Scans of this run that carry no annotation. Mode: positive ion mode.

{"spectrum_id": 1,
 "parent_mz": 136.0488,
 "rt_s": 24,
 "ions": [[136.049, 100], [119.050, 7], [91.054, 18]]}

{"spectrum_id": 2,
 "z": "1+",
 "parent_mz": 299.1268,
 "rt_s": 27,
 "ions": [[299.127, 100], [254.918, 4], [140.143, 6], [106.943, 4]]}

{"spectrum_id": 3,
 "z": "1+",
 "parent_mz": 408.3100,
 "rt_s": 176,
 "ions": [[406.295, 5], [266.175, 26], [250.179, 100], [236.162, 5], [221.176, 43], [206.152, 11], [192.136, 11], [178.121, 17], [164.105, 14], [150.089, 9], [136.074, 9], [108.042, 9], [94.027, 31], [81.019, 96]]}

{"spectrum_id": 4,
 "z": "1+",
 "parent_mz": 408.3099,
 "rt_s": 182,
 "ions": [[266.174, 16], [250.179, 91], [236.164, 13], [221.176, 35], [206.152, 18], [192.137, 12], [178.121, 17], [164.105, 15], [150.090, 16], [136.074, 10], [122.058, 7], [108.043, 12], [94.027, 43], [81.019, 100]]}

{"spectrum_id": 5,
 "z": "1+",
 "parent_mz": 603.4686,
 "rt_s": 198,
 "ions": [[357.232, 12], [339.222, 100], [321.211, 30]]}

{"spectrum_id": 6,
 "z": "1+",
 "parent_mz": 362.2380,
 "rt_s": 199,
 "ions": [[357.232, 14], [339.222, 100], [321.211, 30]]}

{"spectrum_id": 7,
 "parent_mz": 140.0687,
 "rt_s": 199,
 "ions": [[140.069, 100], [122.032, 3], [114.090, 7], [74.097, 52]]}

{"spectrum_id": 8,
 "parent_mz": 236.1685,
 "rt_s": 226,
 "ions": [[236.168, 45], [219.048, 50], [171.121, 17], [141.001, 12], [135.084, 11], [133.105, 13], [104.071, 100]]}

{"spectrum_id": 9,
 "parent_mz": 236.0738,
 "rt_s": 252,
 "ions": [[236.072, 9], [219.048, 100], [141.001, 23], [133.106, 5], [104.071, 45]]}

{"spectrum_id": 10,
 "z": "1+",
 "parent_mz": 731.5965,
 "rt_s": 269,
 "ions": [[414.302, 100], [339.268, 16], [321.259, 5], [215.180, 4], [201.165, 10], [184.074, 48], [158.082, 5], [76.039, 11]]}

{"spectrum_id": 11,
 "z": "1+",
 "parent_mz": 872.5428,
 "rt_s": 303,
 "ions": [[804.556, 100], [745.480, 39], [621.488, 63], [599.506, 5], [313.275, 5], [146.982, 36], [86.097, 22]]}

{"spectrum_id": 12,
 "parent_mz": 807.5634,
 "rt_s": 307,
 "ions": [[739.575, 100], [680.501, 62], [556.508, 79], [146.982, 22], [86.097, 24]]}

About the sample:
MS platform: Thermo Q Exactive Plus Orbitrap
Preparation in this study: Reversed-phase (CSH) LC-MS on a Thermo Q Exactive Plus Orbitrap, positive mode.
Study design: Metabolomic profiling of samples collected from the human small intestine using a gastrointestinal tube.
Run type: pooled QC
Data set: ST001794 GI tube dataset CSHpos
